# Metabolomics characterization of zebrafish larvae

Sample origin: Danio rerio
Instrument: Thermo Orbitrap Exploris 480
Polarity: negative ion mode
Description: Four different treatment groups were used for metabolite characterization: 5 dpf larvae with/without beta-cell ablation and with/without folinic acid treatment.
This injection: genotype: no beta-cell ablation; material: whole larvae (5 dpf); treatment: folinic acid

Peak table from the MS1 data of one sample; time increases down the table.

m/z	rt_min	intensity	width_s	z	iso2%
351.147	2.91	5.9e4	4	-	-
386.146	2.92	3.3e5	5	-	-
257.049	2.92	2.1e5	20	-	-
467.231	2.92	1.6e5	7	2	-
134.865	2.92	7.4e4	12	-	-
855.502	2.92	6.5e4	5	-	-
300.939	2.92	6.3e4	5	-	-
362.101	2.93	3.3e5	7	-	-
481.748	2.93	1.4e5	6	-	-
720.897	2.93	1.1e5	3	2	-
364.098	2.93	1.1e5	5	-	-
224.056	2.93	7.8e4	3	-	-
172.008	2.93	7.0e4	10	-	-
343.206	2.94	1.7e5	4	-	-
357.109	2.95	1.8e5	8	1	-
878.497	2.95	9.8e4	10	-	-
184.036	2.95	8.9e4	14	-	-
134.061	2.96	4.3e5	14	-	-
95.025	2.96	3.5e5	57	-	-
87.009	2.96	2.3e5	5	-	-
246.038	2.96	1.7e5	21	-	-
200.129	2.96	1.0e5	12	-	-
270.008	2.96	9.0e4	16	-	-
302.034	2.96	8.7e4	10	-	-
124.002	2.97	1.4e5	38	-	-
214.028	2.97	1.2e5	14	-	-
277.976	2.97	7.6e4	11	-	-
140.046	2.97	6.4e4	7	-	-
215.020	2.99	4.3e5	102	-	-
172.098	2.99	1.7e5	15	-	-
96.970	2.99	1.3e5	24	-	-
170.021	3.00	5.4e5	22	-	-
744.518	3.00	5.3e5	19	-	-
85.030	3.00	4.6e5	7	-	-
887.558	3.00	4.5e5	28	-	-
837.545	3.00	3.9e5	35	-	-
760.513	3.00	3.6e5	22	-	-
400.307	3.00	2.0e5	12	1	-
848.544	3.00	1.7e5	20	-	-
99.009	3.00	1.4e5	9	-	-
321.047	3.00	7.3e4	12	-	-
179.049	3.00	6.1e4	7	-	-
762.520	3.00	6.0e4	12	-	-
282.099	3.00	5.7e4	10	-	-
87.045	3.01	2.0e5	15	-	-
181.122	3.01	1.3e5	11	-	-
746.525	3.02	8.2e4	15	-	-
178.043	3.02	7.7e4	10	-	-
673.481	3.03	7.2e4	14	-	-
117.056	3.04	3.4e5	7	-	-
117.929	3.04	1.2e5	41	-	-
165.023	3.04	1.1e5	33	-	-
112.052	3.04	7.7e4	71	-	-
861.549	3.05	4.6e5	23	-	-
273.128	3.05	4.3e5	25	-	-
745.522	3.05	2.3e5	18	-	-
786.529	3.05	1.8e5	22	1	-
99.009	3.05	1.8e5	3	-	-
297.280	3.05	7.4e4	16	-	-
159.066	3.05	6.7e4	16	-	-
224.060	3.07	1.8e5	23	-	-
119.035	3.07	1.4e5	41	-	-
288.929	3.07	1.1e5	23	-	-
277.156	3.08	2.8e5	7	1	-
389.055	3.08	2.7e5	35	-	-
888.565	3.08	1.3e5	33	-	-
371.044	3.08	6.8e4	31	-	-
286.003	3.09	1.3e5	25	-	-
103.015	3.09	1.1e5	52	-	-
137.986	3.09	7.4e4	38	-	-
274.131	3.09	5.9e4	25	-	-
127.001	3.10	1.1e5	33	-	-
291.018	3.10	6.7e4	5	-	-
302.945	3.11	7.2e4	27	-	-
746.461	3.11	6.0e4	16	1	-
313.079	3.13	2.3e5	18	-	-
164.035	3.13	1.7e5	26	-	-
194.906	3.13	1.2e5	25	-	-
172.958	3.13	1.0e5	13	-	-
248.005	3.13	1.0e5	30	-	-
849.547	3.13	9.8e4	31	-	-
232.925	3.13	6.8e4	10	-	-
117.056	3.15	5.3e5	6	-	-
85.030	3.15	4.6e5	9	-	-
308.062	3.15	1.2e5	25	-	-
229.029	3.15	9.8e4	19	-	-
87.009	3.16	5.0e5	21	-	-
94.981	3.16	4.2e5	4	-	-
284.934	3.16	7.6e4	26	-	-
730.466	3.18	9.2e4	14	-	-
899.565	3.18	7.4e4	15	-	-
305.052	3.19	7.5e4	26	-	-
403.070	3.21	6.6e4	18	-	-
862.558	3.23	4.1e5	29	-	-
838.554	3.23	1.3e5	37	-	-
165.041	3.23	1.1e5	21	-	-
274.039	3.23	7.4e4	17	-	-
79.030	3.24	3.5e5	16	-	-
190.055	3.24	3.5e5	49	-	-
280.086	3.24	1.0e5	33	-	-
348.076	3.24	8.3e4	20	-	-
119.017	3.24	6.9e4	34	-	-
172.993	3.24	6.6e4	20	-	-
313.024	3.25	8.5e4	16	-	-
284.992	3.25	6.3e4	14	-	-
95.025	3.26	2.9e5	5	-	-
104.043	3.26	1.4e5	25	-	-
179.038	3.26	8.8e4	44	-	-
299.008	3.27	4.4e5	16	-	-
184.001	3.27	2.6e5	53	-	-
99.009	3.27	2.5e5	14	-	-
331.035	3.27	2.1e5	16	-	-
160.935	3.28	8.3e4	29	-	-
321.083	3.29	9.8e4	21	-	-
173.082	3.29	8.0e4	29	-	-
325.311	3.29	7.2e4	20	-	-
839.562	3.29	6.0e4	16	-	-
176.039	3.29	5.6e4	21	-	-
775.550	3.30	2.0e5	27	-	-
280.997	3.30	1.6e5	18	-	-
256.236	3.30	7.5e4	25	-	-
320.956	3.32	1.4e5	14	-	-
227.202	3.32	7.4e4	12	-	-
863.563	3.33	2.7e5	25	-	-
298.042	3.33	1.4e5	25	-	-
166.014	3.33	6.0e4	16	-	-
187.013	3.33	6.0e4	34	-	-
280.031	3.34	2.4e5	29	-	-
371.026	3.34	6.4e4	26	-	-
218.039	3.35	1.6e5	37	-	-
352.013	3.35	1.2e5	18	-	-
228.945	3.35	1.0e5	16	-	-
776.553	3.35	9.8e4	25	-	-
395.047	3.35	6.2e4	15	-	-
87.009	3.36	2.8e5	10	-	-
335.099	3.36	7.4e4	18	-	-
421.081	3.41	9.7e4	31	-	-
79.030	3.42	4.0e5	7	-	-
106.041	3.42	2.5e5	30	-	-
197.032	3.42	1.2e5	37	-	-
268.167	3.42	9.7e4	22	-	-
105.038	3.42	8.4e4	25	-	-
456.115	3.42	6.6e4	14	-	-
134.036	3.42	5.9e4	25	-	-
149.994	3.42	5.7e4	38	-	-
150.020	3.42	5.6e4	16	-	-
132.047	3.43	2.1e5	19	-	-
260.041	3.43	1.0e5	31	-	-
774.492	3.43	6.5e4	14	1	-
85.030	3.46	5.0e5	8	-	-
613.333	3.46	1.3e5	14	1	-
312.299	3.46	9.1e4	12	-	-
271.166	3.46	7.9e4	21	-	-
99.009	3.47	4.6e5	11	-	-
864.569	3.47	1.3e5	29	-	-
470.130	3.49	1.1e5	13	-	-
563.347	3.50	6.5e5	20	1	-
311.296	3.50	3.5e5	12	-	-
566.346	3.50	2.6e5	11	1	-
199.025	3.50	2.4e5	34	-	-
626.346	3.50	1.9e5	10	1	-
580.362	3.50	1.7e5	6	-	-
438.104	3.50	9.3e4	17	-	-
790.551	3.50	8.2e4	26	-	-
398.062	3.50	5.7e4	8	-	-
153.869	3.51	1.5e5	9	-	-
381.251	3.51	6.9e4	10	-	-
323.019	3.51	5.8e4	27	-	-
99.009	3.53	6.4e5	3	1	-
125.900	3.54	9.6e4	21	-	-
132.900	3.57	1.6e5	23	-	-
379.081	3.57	8.0e4	18	-	-
291.065	3.57	6.4e4	14	-	-
244.985	3.57	6.3e4	36	-	-
118.059	3.57	5.7e4	35	-	-
116.929	3.58	6.3e5	16	-	-
273.020	3.58	6.0e5	30	1	-
788.545	3.58	5.7e5	26	1	-
211.061	3.58	5.1e5	59	-	-
85.029	3.58	4.7e5	4	-	-
258.055	3.58	4.5e5	17	1	-
220.986	3.58	4.2e5	30	-	-
129.019	3.58	3.1e5	35	-	-
215.129	3.58	2.8e5	15	-	-
97.030	3.58	2.7e5	36	-	-
201.004	3.58	2.7e5	34	-	-
261.138	3.58	2.1e5	15	1	-
214.028	3.58	2.0e5	16	-	-
169.834	3.58	1.9e5	35	-	-
218.970	3.58	1.9e5	17	-	-
166.018	3.58	1.8e5	12	-	-
167.837	3.58	1.7e5	22	-	-
222.983	3.58	1.5e5	23	-	-
132.954	3.58	1.4e5	39	-	-
268.023	3.58	1.2e5	31	-	-
171.831	3.58	1.2e5	15	-	-
210.077	3.58	1.1e5	7	-	-
337.311	3.58	1.1e5	18	-	-
332.059	3.58	1.1e5	26	-	-
196.029	3.58	9.7e4	12	-	-
